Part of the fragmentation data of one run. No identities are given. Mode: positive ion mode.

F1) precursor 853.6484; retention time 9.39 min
334.166 (999), 352.173 (767), 482.312 (269), 335.167 (265), 115.073 (226), 175.129 (204), 288.182 (195), 390.149 (172), 350.161 (170), 360.022 (169), 850.571 (167), 233.173 (163), 425.296 (159), 338.238 (156), 306.166 (154), 732.501 (150), 157.116 (148), 201.141 (148), 496.358 (148), 332.157 (145), 272.163 (141), 307.164 (141), 422.233 (133), 316.158 (132), 851.489 (132), 244.847 (130), 306.088 (128), 649.498 (126)

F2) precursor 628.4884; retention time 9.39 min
213.075 (999), 167.070 (166), 185.079 (166), 193.048 (155), 195.064 (141), 214.076 (130), 139.075 (96), 177.086 (75), 149.058 (67), 168.071 (49), 121.063 (47), 163.076 (36), 177.057 (32), 211.054 (32), 196.065 (28), 138.061 (28), 236.059 (27), 153.055 (27), 183.065 (26), 306.285 (25), 625.034 (25), 169.088 (25), 231.087 (24), 167.045 (22), 337.229 (22), 209.081 (21), 325.223 (21), 288.048 (21)

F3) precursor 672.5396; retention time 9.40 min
213.073 (999), 214.070 (316), 193.046 (228), 255.077 (207), 157.098 (189), 403.266 (178), 149.045 (175), 177.086 (166), 177.047 (164), 155.008 (161), 195.054 (159), 161.053 (155), 240.247 (148), 333.264 (146), 226.038 (141), 670.619 (141), 227.150 (134), 645.517 (127), 670.429 (123), 277.215 (118), 220.089 (116), 223.756 (116), 325.220 (114), 669.406 (112), 486.275 (109), 343.210 (105), 238.150 (98), 180.185 (96)

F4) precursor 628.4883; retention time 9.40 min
213.076 (999), 195.063 (295), 193.050 (252), 167.069 (220), 211.061 (142), 151.038 (127), 214.077 (122), 177.055 (102), 139.075 (101), 149.056 (99), 177.087 (78), 231.083 (65), 185.077 (41), 121.064 (36), 194.047 (36), 123.083 (36), 337.234 (29), 193.117 (27), 253.079 (25), 148.062 (25), 265.143 (25), 213.021 (25), 344.213 (23), 196.068 (22), 215.082 (22), 626.442 (22), 138.958 (22), 231.044 (21)

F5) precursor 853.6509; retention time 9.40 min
334.159 (999), 352.174 (420), 290.135 (338), 217.105 (320), 853.642 (276), 353.187 (207), 293.124 (188), 335.135 (178), 299.151 (171), 175.128 (165), 598.385 (163), 127.112 (157), 229.132 (157), 355.086 (157), 464.310 (157), 139.042 (155), 524.312 (155), 308.136 (153), 125.094 (150), 396.267 (148), 333.259 (144), 346.183 (144), 809.336 (144), 850.577 (144), 351.218 (142), 117.091 (138), 201.096 (136), 593.411 (134)

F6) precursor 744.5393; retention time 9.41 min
744.539 (999), 684.519 (264), 308.147 (133), 572.392 (117), 685.522 (83), 309.152 (83), 262.139 (79), 742.534 (74), 290.137 (69), 305.171 (67), 633.424 (63), 280.154 (54), 632.416 (45), 460.266 (32), 272.132 (32), 234.152 (32), 686.531 (31), 350.170 (31), 306.184 (30), 573.405 (29), 348.126 (26), 683.495 (26), 666.521 (26), 688.535 (25), 605.501 (24), 306.152 (24), 281.057 (23), 520.285 (23)

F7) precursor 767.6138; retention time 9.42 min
308.144 (999), 554.404 (382), 306.129 (267), 195.000 (195), 666.527 (188), 210.078 (151), 250.159 (146), 214.080 (142), 179.935 (140), 140.103 (137), 165.066 (131), 146.058 (130), 234.157 (128), 272.144 (127), 294.139 (127), 764.637 (124), 244.139 (121), 303.110 (121), 287.143 (119), 266.060 (113), 150.088 (109), 382.223 (109), 628.519 (109), 163.980 (107), 603.528 (106), 215.113 (104), 496.287 (104), 667.549 (103)

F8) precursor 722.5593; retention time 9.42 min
308.146 (999), 290.141 (343), 244.130 (262), 280.152 (253), 262.145 (252), 234.147 (185), 216.140 (180), 424.276 (163), 250.141 (149), 309.151 (138), 289.121 (117), 554.399 (116), 312.135 (106), 306.130 (98), 251.095 (95), 621.370 (93), 218.157 (93), 278.150 (92), 310.146 (92), 288.120 (88), 245.130 (80), 189.127 (78), 270.132 (75), 610.387 (75), 242.116 (69), 666.543 (68), 340.216 (67), 424.334 (67)

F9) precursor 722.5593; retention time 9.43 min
308.149 (999), 290.137 (340), 280.151 (251), 262.142 (205), 309.154 (190), 288.126 (136), 216.138 (120), 151.037 (109), 234.146 (101), 272.126 (100), 306.129 (98), 424.266 (94), 291.143 (92), 322.205 (83), 266.136 (73), 174.126 (72), 294.131 (66), 252.093 (64), 98.069 (63), 279.136 (61), 263.099 (60), 250.145 (57), 389.290 (56), 244.133 (52), 123.039 (50), 152.055 (48), 403.271 (48), 243.108 (45)

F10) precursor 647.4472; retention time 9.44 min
647.451 (999), 211.058 (341), 587.432 (265), 535.323 (223), 475.307 (129), 474.292 (128), 363.185 (105), 589.434 (81), 536.322 (68), 537.340 (61), 229.070 (52), 476.317 (49), 588.455 (48), 207.139 (46), 167.064 (41), 195.064 (40), 213.073 (40), 183.069 (38), 212.062 (33), 350.165 (30), 194.053 (29), 286.142 (28), 199.108 (28), 406.186 (27), 304.148 (27), 214.075 (26), 423.197 (25), 349.237 (25)

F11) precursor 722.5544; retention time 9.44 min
308.148 (999), 290.141 (409), 262.144 (379), 309.156 (340), 244.134 (234), 280.151 (218), 216.136 (180), 234.144 (166), 288.121 (107), 306.139 (99), 291.140 (86), 263.148 (78), 246.148 (62), 340.216 (53), 232.126 (52), 321.091 (48), 161.139 (47), 294.132 (46), 328.165 (46), 442.267 (46), 281.154 (46), 304.980 (45), 190.904 (44), 247.101 (44), 420.289 (44), 234.025 (43), 665.513 (43), 243.096 (42)

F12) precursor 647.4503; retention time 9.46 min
647.447 (999), 211.059 (361), 475.301 (325), 535.322 (263), 363.176 (154), 587.429 (115), 588.426 (112), 536.334 (109), 476.300 (97), 589.443 (86), 213.075 (67), 111.040 (66), 195.063 (63), 193.045 (61), 167.071 (60), 445.249 (60), 474.297 (57), 537.340 (57), 165.051 (53), 194.125 (53), 311.065 (45), 147.040 (44), 423.200 (42), 477.319 (41), 305.158 (40), 448.344 (34), 222.158 (34), 207.138 (33)

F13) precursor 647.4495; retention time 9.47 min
647.451 (999), 475.303 (342), 587.429 (293), 535.318 (229), 211.062 (220), 363.181 (125), 213.081 (116), 476.310 (93), 215.048 (88), 111.074 (82), 588.434 (80), 447.302 (74), 193.077 (73), 423.148 (73), 589.435 (73), 537.303 (70), 537.331 (68), 250.097 (67), 380.221 (67), 148.109 (65), 290.147 (65), 167.070 (62), 423.198 (58), 425.196 (58), 262.063 (56), 311.250 (55), 477.291 (55), 424.214 (54)

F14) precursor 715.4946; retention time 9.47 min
173.132 (999), 327.232 (602), 255.210 (280), 185.132 (177), 328.237 (106), 497.294 (92), 256.212 (86), 174.138 (70), 345.186 (68), 173.086 (63), 549.504 (56), 523.315 (53), 175.129 (50), 189.166 (48), 577.469 (47), 253.170 (42), 489.279 (42), 515.360 (41), 380.326 (41), 266.144 (40), 147.116 (40), 273.190 (40), 657.036 (39), 153.090 (39), 319.229 (39), 289.189 (38), 310.308 (38), 545.379 (37)

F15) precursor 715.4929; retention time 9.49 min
173.131 (999), 327.230 (464), 255.208 (155), 185.134 (133), 345.182 (101), 256.209 (70), 328.236 (70), 265.193 (55), 541.393 (52), 170.104 (52), 497.269 (51), 282.269 (46), 131.087 (45), 182.043 (43), 368.245 (43), 415.201 (42), 245.197 (40), 329.246 (40), 498.278 (39), 241.194 (39), 191.028 (38), 109.103 (38), 173.080 (38), 257.221 (37), 273.186 (37), 246.106 (36), 203.108 (36), 289.192 (35)

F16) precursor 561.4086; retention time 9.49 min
561.409 (999), 449.290 (341), 450.292 (169), 337.153 (117), 170.040 (85), 337.095 (82), 234.186 (71), 505.103 (62), 205.056 (59), 364.334 (59), 338.911 (57), 375.102 (57), 193.102 (54), 451.290 (53), 210.022 (52), 517.353 (51), 187.149 (46), 539.078 (46), 559.508 (46), 475.191 (44), 219.016 (43), 479.000 (43), 178.090 (42), 165.014 (39), 503.327 (37), 442.390 (36), 559.365 (34), 251.048 (31)

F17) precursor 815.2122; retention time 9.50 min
355.068 (999), 299.060 (579), 285.009 (392), 281.049 (349), 341.020 (319), 357.067 (304), 356.066 (283), 415.042 (261), 239.093 (249), 267.002 (230), 400.990 (193), 149.041 (184), 342.015 (182), 221.079 (175), 359.029 (174), 225.035 (169), 344.978 (151), 283.044 (121), 286.000 (121), 813.574 (103), 358.061 (101), 167.050 (98), 240.093 (90), 190.902 (87), 301.058 (78), 282.049 (77), 360.037 (76), 418.999 (76)

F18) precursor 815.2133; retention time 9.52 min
355.069 (999), 221.081 (584), 357.065 (349), 300.057 (341), 356.059 (298), 239.095 (281), 282.047 (267), 147.060 (254), 281.051 (244), 301.060 (233), 359.036 (230), 283.039 (195), 299.056 (176), 813.578 (167), 149.041 (163), 266.998 (160), 408.234 (149), 284.999 (143), 148.065 (121), 182.111 (105), 360.030 (104), 373.080 (103), 209.008 (102), 416.045 (102), 441.115 (94), 227.021 (88), 666.238 (84), 207.023 (81)

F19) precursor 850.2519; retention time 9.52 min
355.068 (999), 217.105 (763), 356.070 (309), 371.102 (276), 359.033 (182), 357.073 (177), 429.084 (163), 341.015 (159), 267.000 (153), 281.053 (143), 847.538 (140), 389.200 (139), 848.570 (136), 147.065 (123), 519.337 (122), 358.062 (113), 223.064 (98), 343.233 (95), 658.485 (95), 251.122 (94), 372.095 (91), 669.936 (91), 301.059 (89), 373.088 (84), 218.112 (83), 446.149 (77), 297.090 (77), 593.425 (75)

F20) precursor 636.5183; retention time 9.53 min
264.121 (999), 262.107 (567), 192.136 (324), 190.120 (290), 220.097 (224), 236.127 (195), 218.117 (142), 163.110 (138), 280.116 (120), 265.127 (110), 216.099 (90), 150.088 (88), 453.219 (74), 327.077 (58), 220.130 (56), 234.111 (54), 191.127 (51), 246.108 (51), 237.130 (48), 193.081 (48), 263.109 (44), 162.127 (43), 191.083 (41), 168.102 (40), 280.092 (40), 108.054 (39), 165.122 (38), 282.130 (35)

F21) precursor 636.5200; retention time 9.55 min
264.122 (999), 192.138 (206), 265.125 (162), 236.128 (148), 218.117 (146), 190.121 (142), 163.111 (128), 150.091 (124), 579.363 (56), 262.107 (51), 193.141 (46), 453.221 (45), 327.076 (45), 209.117 (43), 237.130 (43), 165.122 (40), 181.124 (37), 220.127 (37), 246.108 (34), 191.111 (34), 208.132 (33), 162.126 (30), 264.052 (30), 234.112 (29), 238.145 (27), 266.124 (27), 169.100 (26), 282.136 (24)

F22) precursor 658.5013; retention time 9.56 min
658.502 (999), 546.379 (211), 547.385 (80), 434.252 (66), 656.495 (42), 544.363 (28), 416.248 (15), 322.121 (12), 548.387 (10), 549.343 (10), 435.264 (9), 179.075 (8), 432.235 (8), 197.093 (7), 434.197 (7), 547.579 (7), 353.204 (7), 547.466 (7), 173.087 (7), 484.372 (7), 325.138 (7), 190.894 (6), 237.079 (6), 150.095 (6), 157.061 (6), 218.115 (6), 655.348 (6), 243.076 (6)

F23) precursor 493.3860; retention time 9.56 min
493.380 (999), 381.259 (808), 382.264 (329), 318.788 (274), 269.134 (164), 363.801 (147), 325.812 (119), 381.824 (104), 383.266 (98), 162.129 (97), 491.421 (90), 189.161 (89), 228.174 (83), 266.208 (80), 270.132 (76), 274.793 (76), 408.783 (76), 364.962 (74), 381.312 (74), 290.804 (73), 382.812 (71), 251.133 (67), 307.797 (65), 316.740 (54), 382.953 (54), 438.319 (54), 487.009 (53), 260.181 (51)

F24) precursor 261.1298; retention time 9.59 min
261.129 (999), 133.097 (186), 209.896 (116), 242.112 (103), 229.130 (94), 200.870 (88), 230.881 (74)

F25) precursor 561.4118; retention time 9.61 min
449.284 (999), 561.405 (636), 450.294 (314), 337.169 (280), 559.388 (248), 283.870 (157), 559.508 (132), 245.153 (122), 393.195 (111), 338.167 (102), 225.026 (100), 503.328 (92), 281.171 (88), 244.168 (87), 389.872 (87), 377.198 (83), 280.074 (78), 310.338 (75), 337.209 (71), 339.279 (64), 403.224 (61), 553.531 (60), 338.121 (57), 144.087 (54), 370.694 (54), 451.305 (48)

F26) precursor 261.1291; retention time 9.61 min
261.129 (999), 175.081 (170), 256.890 (156), 259.117 (143), 172.870 (118), 204.869 (115), 159.053 (110), 229.900 (109), 259.155 (82), 202.111 (78), 176.044 (70), 188.843 (53)

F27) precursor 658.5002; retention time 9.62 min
658.504 (999), 656.486 (832), 546.375 (208), 547.385 (145), 544.358 (110), 323.139 (61), 545.422 (54), 509.433 (53), 432.231 (50), 216.017 (46), 434.258 (44), 304.118 (44), 449.527 (43), 550.335 (42), 655.234 (41), 169.095 (39), 441.291 (39), 547.318 (37), 642.567 (36), 425.114 (35), 209.030 (35), 225.065 (33), 438.220 (33), 547.427 (32), 250.188 (30), 405.225 (30), 545.372 (30), 414.225 (29)

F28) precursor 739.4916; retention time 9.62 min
739.489 (999), 575.422 (504), 576.448 (177), 737.456 (91), 735.427 (65), 235.119 (64), 296.201 (60), 577.431 (55), 601.346 (55), 316.138 (55), 498.335 (53), 277.135 (53), 574.362 (50), 145.068 (48), 302.199 (48), 599.498 (48), 211.992 (46), 285.100 (46), 735.500 (45), 424.140 (45), 307.133 (44), 221.070 (43), 464.309 (43), 736.461 (43), 682.482 (42), 259.001 (40), 306.125 (40), 259.238 (39)

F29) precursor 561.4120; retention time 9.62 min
561.414 (999), 449.288 (669), 559.381 (306), 337.162 (213), 147.114 (163), 402.422 (151), 450.295 (149), 322.094 (146), 359.226 (130), 258.905 (125), 296.157 (124), 367.211 (124), 183.091 (118), 395.135 (118), 487.355 (118), 216.090 (117), 227.107 (117), 338.159 (112), 262.170 (98), 503.322 (96), 451.301 (94), 339.180 (86), 431.965 (81), 559.559 (79), 441.105 (77)

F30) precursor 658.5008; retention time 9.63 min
658.502 (999), 656.485 (672), 547.383 (210), 546.370 (207), 544.365 (199), 656.360 (120), 545.382 (109), 656.571 (106), 433.224 (99), 249.076 (81), 305.110 (79), 322.132 (79), 601.409 (77), 151.077 (73), 320.102 (70), 194.123 (69), 223.099 (68), 223.061 (67), 358.303 (66), 576.330 (66), 432.258 (63), 432.219 (61), 379.341 (59), 297.209 (57), 385.145 (57), 298.135 (56), 380.267 (55), 434.254 (53)

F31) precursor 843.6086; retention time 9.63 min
843.609 (999), 783.585 (209), 785.613 (63), 511.178 (61), 187.074 (56), 731.478 (54), 117.097 (52), 730.401 (50), 784.565 (50), 281.879 (45), 249.931 (43), 236.141 (40), 303.157 (39), 309.215 (39), 261.924 (38), 731.416 (37), 215.076 (36), 367.179 (36), 756.133 (36), 761.595 (35), 245.088 (34), 305.147 (34), 658.852 (34), 708.325 (34), 311.116 (33), 324.160 (33), 291.078 (32), 728.520 (32)

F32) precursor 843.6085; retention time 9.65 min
843.606 (999), 783.581 (180), 784.596 (112), 762.609 (92), 221.112 (88), 761.596 (85), 335.230 (79), 323.160 (65), 731.465 (59), 421.239 (52), 218.071 (51), 559.356 (50), 531.181 (48), 217.101 (47), 265.068 (47), 278.135 (45), 305.165 (45), 137.097 (44), 498.366 (44), 337.091 (43), 811.016 (43), 379.233 (43), 644.474 (42), 673.568 (42), 279.143 (41), 491.345 (41), 757.518 (41), 649.482 (40)

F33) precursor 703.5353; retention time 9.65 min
177.087 (999), 337.235 (588), 265.176 (526), 193.116 (296), 178.089 (180), 425.320 (131), 338.234 (107), 498.382 (103), 353.260 (83), 438.275 (70), 448.334 (66), 133.117 (65), 265.140 (64), 194.113 (63), 266.179 (61), 594.396 (59), 595.419 (55), 550.389 (51), 251.165 (50), 409.284 (50), 551.329 (49), 549.412 (47), 282.204 (47), 192.133 (46), 336.220 (45), 195.120 (45), 551.432 (45), 701.482 (44)

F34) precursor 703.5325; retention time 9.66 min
177.086 (999), 265.178 (585), 337.235 (435), 193.119 (356), 178.087 (120), 497.383 (105), 338.239 (93), 265.223 (90), 249.147 (89), 266.180 (88), 281.209 (88), 425.333 (82), 409.293 (79), 336.213 (77), 353.269 (65), 439.295 (58), 392.282 (55), 135.117 (54), 548.423 (52), 550.396 (51), 238.980 (51), 594.405 (48), 449.353 (47), 263.147 (45), 155.011 (45), 188.792 (44), 125.080 (43), 235.173 (41)

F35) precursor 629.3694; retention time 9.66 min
629.375 (999), 118.091 (156), 207.987 (133), 627.454 (128), 314.273 (125), 397.201 (110), 241.115 (106), 285.010 (106), 281.056 (99), 420.287 (91), 521.344 (87), 349.201 (77), 223.064 (75), 627.321 (72), 455.087 (70), 417.263 (58), 529.375 (58), 626.430 (55)

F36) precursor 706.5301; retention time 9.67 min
706.525 (999), 177.086 (801), 337.240 (383), 265.171 (234), 193.120 (226), 594.393 (165), 281.206 (164), 318.202 (141), 492.322 (140), 338.225 (125), 436.253 (122), 178.087 (118), 233.170 (113), 239.239 (106), 293.234 (101), 337.209 (99), 409.277 (99), 355.247 (95), 362.201 (94), 392.270 (94), 548.423 (89), 611.463 (87), 220.125 (80), 551.500 (80), 650.411 (80), 425.280 (78), 416.021 (77), 148.061 (75)

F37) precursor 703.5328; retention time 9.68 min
177.086 (999), 193.116 (563), 265.173 (423), 337.231 (416), 594.386 (216), 550.409 (209), 338.227 (202), 110.102 (201), 209.143 (145), 231.122 (144), 285.005 (140), 650.494 (124), 380.208 (113), 365.354 (110), 281.196 (109), 563.488 (103), 199.110 (101), 684.489 (101), 194.121 (99), 464.279 (99), 206.085 (97), 357.075 (97), 248.177 (96), 497.376 (91), 182.120 (89), 284.796 (89), 178.091 (88), 245.090 (88)

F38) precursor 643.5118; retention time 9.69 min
177.087 (999), 193.118 (713), 337.233 (650), 497.382 (242), 338.237 (106), 498.381 (95), 178.090 (71), 209.151 (68), 409.286 (64), 194.128 (43), 353.268 (36), 97.103 (34), 275.169 (30), 207.134 (29), 191.109 (27), 311.069 (26), 265.163 (25), 227.091 (23), 477.322 (22), 434.028 (22), 500.393 (22), 339.252 (22), 473.415 (22), 499.380 (22)

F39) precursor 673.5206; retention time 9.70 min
177.085 (999), 337.233 (357), 193.118 (290), 265.174 (179), 497.388 (125), 178.093 (81), 266.177 (78), 194.117 (78), 670.508 (72), 425.311 (57), 671.501 (45), 338.230 (44), 137.070 (42), 136.087 (40), 558.379 (38), 615.022 (36), 228.999 (35), 325.269 (33), 410.295 (31), 573.508 (29), 209.146 (29), 266.208 (27), 563.349 (26), 185.125 (25), 353.261 (25), 354.248 (25), 462.366 (25), 670.428 (25)

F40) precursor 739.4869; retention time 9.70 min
739.491 (999), 511.257 (92), 309.129 (68), 737.471 (62), 263.126 (56), 284.112 (45), 569.393 (39), 736.557 (37), 326.240 (36), 575.436 (35), 293.093 (35), 233.122 (34), 398.241 (34), 407.045 (34), 179.040 (33), 291.123 (33), 149.038 (32), 157.103 (32), 512.340 (32), 235.134 (32), 422.266 (31), 136.085 (31), 237.125 (31), 470.217 (30), 572.021 (30), 600.517 (30), 382.272 (29), 322.206 (29)

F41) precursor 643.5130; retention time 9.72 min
177.086 (999), 337.232 (374), 193.117 (343), 497.377 (245), 178.088 (103), 338.234 (91), 209.147 (54), 353.271 (33), 179.101 (32), 498.383 (28), 409.289 (24), 194.116 (21)

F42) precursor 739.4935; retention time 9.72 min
739.490 (999), 701.429 (110), 309.125 (65), 737.489 (49), 567.332 (43), 680.459 (41), 575.426 (41), 150.090 (40), 354.037 (35), 737.149 (35), 277.069 (34), 165.161 (32), 433.219 (31), 106.028 (31), 291.132 (31), 207.071 (30), 280.148 (29), 511.158 (29), 679.456 (29), 623.370 (29), 647.952 (29), 242.125 (28), 210.076 (27), 252.184 (27), 385.228 (27), 345.181 (26), 455.032 (26), 368.210 (25)

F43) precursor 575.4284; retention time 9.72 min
575.422 (999), 463.305 (330), 464.300 (109), 273.151 (99), 391.204 (93), 405.304 (93), 167.991 (87), 196.056 (85), 406.987 (81), 357.181 (78), 217.159 (74), 445.989 (74), 516.405 (74), 171.100 (71), 511.941 (68), 232.089 (67), 572.018 (65), 261.126 (64), 352.195 (64), 170.052 (63), 207.170 (61), 187.111 (60), 465.341 (60), 506.288 (57), 517.438 (57), 544.481 (56), 253.180 (55), 343.882 (51)

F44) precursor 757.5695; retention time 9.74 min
757.576 (999), 301.132 (236), 265.072 (167), 755.463 (160), 350.192 (152), 279.062 (147), 392.288 (141), 167.993 (133), 308.209 (122), 143.068 (117), 641.524 (117), 322.165 (116), 159.116 (114), 390.234 (114), 503.260 (114), 395.224 (110), 695.440 (105), 133.971 (104), 621.920 (102), 725.524 (102), 188.110 (100), 295.079 (100), 755.542 (97), 534.323 (95), 603.539 (91), 538.411 (90), 516.395 (88), 547.305 (88)

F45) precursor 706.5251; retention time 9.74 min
706.520 (999), 594.398 (348), 362.197 (179), 474.317 (123), 482.279 (113), 595.416 (100), 538.340 (90), 492.334 (88), 548.389 (85), 148.127 (82), 551.409 (79), 136.089 (77), 216.137 (75), 316.192 (73), 124.096 (72), 437.275 (72), 446.283 (71), 390.185 (70), 372.280 (70), 436.262 (68), 338.242 (65), 594.485 (60), 260.125 (59), 404.243 (57), 219.115 (56), 336.214 (56), 550.422 (55), 584.354 (54)

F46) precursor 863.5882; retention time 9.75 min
863.594 (999), 861.573 (269), 862.059 (171), 291.077 (153), 293.102 (147), 266.155 (142), 653.363 (139), 520.432 (135), 346.139 (127), 665.405 (123), 293.172 (122), 348.181 (122), 328.158 (111), 311.108 (110), 323.155 (110), 861.178 (106), 431.183 (105), 186.120 (103), 387.215 (103), 448.241 (99), 283.088 (94), 803.563 (93), 604.544 (91), 629.388 (91), 803.493 (89), 364.173 (82), 367.174 (82), 746.519 (79)

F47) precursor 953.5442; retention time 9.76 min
563.231 (999), 619.300 (570), 731.411 (331), 732.422 (326), 675.357 (313), 149.058 (160), 676.371 (153), 406.190 (144), 163.111 (137), 620.291 (131), 564.223 (104), 353.186 (98), 107.038 (87), 729.289 (87), 730.301 (83), 471.239 (82), 565.227 (76), 416.177 (75), 367.167 (69), 767.365 (68), 676.329 (67), 712.291 (63), 206.122 (61), 677.368 (57), 164.117 (55), 620.227 (55), 528.307 (54), 785.348 (53)

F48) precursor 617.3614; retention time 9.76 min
219.173 (999), 562.799 (178), 304.691 (152), 351.131 (152), 197.892 (129), 338.117 (118), 514.264 (118), 220.158 (106), 445.327 (97), 539.971 (93), 316.090 (90), 335.089 (82), 177.083 (79), 475.170 (75), 577.194 (75)

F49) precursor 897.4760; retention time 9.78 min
563.233 (999), 619.291 (535), 564.232 (486), 675.362 (358), 163.114 (304), 415.174 (243), 676.364 (199), 149.060 (166), 677.363 (140), 767.365 (123), 729.288 (117), 107.045 (109), 457.187 (108), 287.164 (103), 620.287 (100), 187.077 (95), 621.289 (89), 711.279 (82), 767.321 (79), 880.491 (72), 416.177 (68), 715.789 (68), 712.278 (62), 731.432 (58), 179.065 (54), 663.555 (54), 323.122 (53), 360.032 (50)

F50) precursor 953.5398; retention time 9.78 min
563.228 (999), 731.415 (524), 619.292 (459), 675.359 (428), 564.224 (272), 163.110 (252), 415.171 (245), 620.291 (187), 471.241 (173), 205.127 (148), 676.357 (130), 731.316 (120), 472.253 (116), 565.238 (113), 732.449 (107), 730.296 (77), 675.422 (71), 711.356 (69), 149.064 (67), 416.175 (63), 620.224 (60), 711.253 (59), 680.416 (58), 107.094 (57), 824.422 (56), 733.431 (56), 304.693 (53), 221.083 (48)

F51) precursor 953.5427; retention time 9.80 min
563.228 (999), 619.291 (781), 675.343 (539), 620.293 (310), 163.110 (275), 731.418 (240), 205.127 (177), 621.298 (171), 564.225 (161), 676.362 (129), 107.045 (110), 565.240 (105), 732.403 (102), 734.404 (99), 823.424 (89), 712.271 (86), 767.324 (85), 249.108 (81), 729.298 (76), 353.173 (75), 733.426 (74), 453.233 (70), 677.358 (70), 768.339 (67), 514.260 (67), 164.114 (66), 564.273 (66), 219.097 (64)

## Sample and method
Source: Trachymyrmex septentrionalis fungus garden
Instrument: maXis
This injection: latitude and longitude as deposited: 34.58 N, 78.45 W; extract: dichloromethane-methanol 2:1; material: fungus garden; method: reverse phase C18, ESI positive, maXis Q-TOF
Project: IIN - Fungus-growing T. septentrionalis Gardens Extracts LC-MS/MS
